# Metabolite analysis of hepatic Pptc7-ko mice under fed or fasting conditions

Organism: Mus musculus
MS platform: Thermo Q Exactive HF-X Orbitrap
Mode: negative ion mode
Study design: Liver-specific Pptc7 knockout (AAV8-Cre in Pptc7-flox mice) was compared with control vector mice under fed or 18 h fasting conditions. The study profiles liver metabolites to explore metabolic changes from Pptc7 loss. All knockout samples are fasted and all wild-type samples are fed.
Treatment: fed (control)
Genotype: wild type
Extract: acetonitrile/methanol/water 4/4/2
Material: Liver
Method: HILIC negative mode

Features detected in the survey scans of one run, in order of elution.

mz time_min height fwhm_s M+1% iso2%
232.9613 1.04 1.6e6 6 - -
114.0187 1.04 1.2e6 5 - -
129.0296 1.04 6.7e5 4 - -
143.0704 1.04 6.4e5 25 - -
244.0282 1.05 1.6e6 5 - -
489.3223 1.05 1.0e6 9 40 -
356.1536 1.05 8.4e5 8 - -
510.2529 1.06 3.2e6 8 28 -
233.0121 1.06 6.1e5 4 - -
323.0592 1.06 5.7e5 4 - -
210.9913 1.07 7.3e5 4 - -
149.0599 1.08 3.6e6 9 11 -
244.8968 1.08 1.8e6 4 - -
245.0156 1.08 1.6e6 8 - -
515.3048 1.08 1.1e6 7 - -
356.1032 1.08 9.6e5 4 - -
407.2801 1.08 9.4e5 13 36 -
185.8892 1.08 5.5e5 6 - -
259.0974 1.08 5.2e5 7 - -
221.8742 1.08 5.1e5 5 - -
121.0285 1.08 4.6e6 13 10 -
189.0333 1.08 2.1e6 9 - -
251.0155 1.08 8.7e5 6 - -
212.9084 1.08 5.3e5 6 - -
376.1246 1.09 1.3e6 7 - -
494.2582 1.09 1.3e6 9 - -
204.9806 1.09 1.3e6 6 - -
349.2018 1.09 8.3e5 18 - -
329.0303 1.09 5.3e5 12 - -
311.1135 1.09 5.1e5 8 - -
745.5030 1.10 1.9e6 6 57 -
288.0216 1.10 1.5e6 10 - -
773.5339 1.10 1.3e6 5 49 30
313.1291 1.10 1.3e6 9 - -
165.9811 1.10 6.3e5 4 - -
373.1503 1.10 5.0e5 9 - -
134.8641 1.11 1.5e6 15 - -
153.9807 1.11 1.4e6 6 - -
304.0785 1.12 2.9e6 9 12 -
252.1272 1.13 6.3e5 8 - -
